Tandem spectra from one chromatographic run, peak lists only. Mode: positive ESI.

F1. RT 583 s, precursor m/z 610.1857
	610.1813   999
	355.0692   676
	356.0776   337
	415.0328   236
	221.0812   234
	267.0049   229
	357.0631   179
	285.0081   142
	299.0688   139
	239.0874   132

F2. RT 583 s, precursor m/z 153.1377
	153.1379   999
	112.0506   164
	108.0808   100
	125.0831   87
	111.0833   34

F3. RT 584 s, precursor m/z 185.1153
	185.1154   999
	145.9576   514
	142.1670   257
	135.9857   235
	118.9720   199
	116.9718   185
	117.9474   40

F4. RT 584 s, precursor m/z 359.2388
	359.2375   999
	283.1458   466
	207.0925   306
	177.0874   214
	208.1682   118
	357.2357   113

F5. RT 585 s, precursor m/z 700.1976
	237.0753   999
	429.0922   892
	341.0158   622
	238.0835   596
	360.0301   515
	445.1051   480
	400.9891   429
	324.9832   416
	182.0715   369
	697.5807   369

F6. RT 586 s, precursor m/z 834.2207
	834.2200   999
	355.0727   750
	281.0475   529
	267.0014   485
	371.0976   437
	223.0612   346
	445.1231   344
	341.0153   267
	372.0956   243
	429.1049   205

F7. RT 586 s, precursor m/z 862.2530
	862.2424   999
	859.7264   290
	609.8903   243
	225.0394   237
	355.0686   226
	375.2418   226
	777.0169   209
	356.0584   194
	357.0810   194
	496.3555   191

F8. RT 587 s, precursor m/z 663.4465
	439.2047   999
	327.0792   987
	607.3993   876
	551.3295   610
	661.5349   475
	256.1704   419
	328.0760   419
	384.1694   388
	660.5049   388
	643.5835   376

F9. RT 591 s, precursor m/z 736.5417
	663.4527   999
	664.4610   352
	439.2026   283
	495.2658   270
	734.5221   267
	551.3246   265
	608.3998   265
	665.4542   247
	496.2689   228
	669.3177   165

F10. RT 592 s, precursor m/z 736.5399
	736.5403   999
	496.2652   455
	663.4512   425
	733.5005   273
	440.2007   229
	495.2704   228
	439.2050   222
	664.4538   165
	327.0952   128
	505.3414   122

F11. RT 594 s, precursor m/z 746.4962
	663.4525   999
	664.4605   505
	83.0594   412
	495.2583   381
	439.1972   327
	87.0534   308
	551.3303   161
	607.3890   156
	552.3499   132
	87.0945   123

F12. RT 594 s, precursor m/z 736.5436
	736.5390   999
	496.2753   292
	495.2592   266
	732.7869   234
	665.4667   231
	607.3731   207
	734.7397   205
	383.1518   194
	173.1150   186
	664.4536   186

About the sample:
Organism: Homo sapiens
MS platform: maXis
Clinical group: healthy, caries free
Material: saliva
Dentition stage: Mixed
Extract: methanol-water (4:1)
Method: C18 reverse phase, ESI positive, maXis
Dataset: Children Saliva
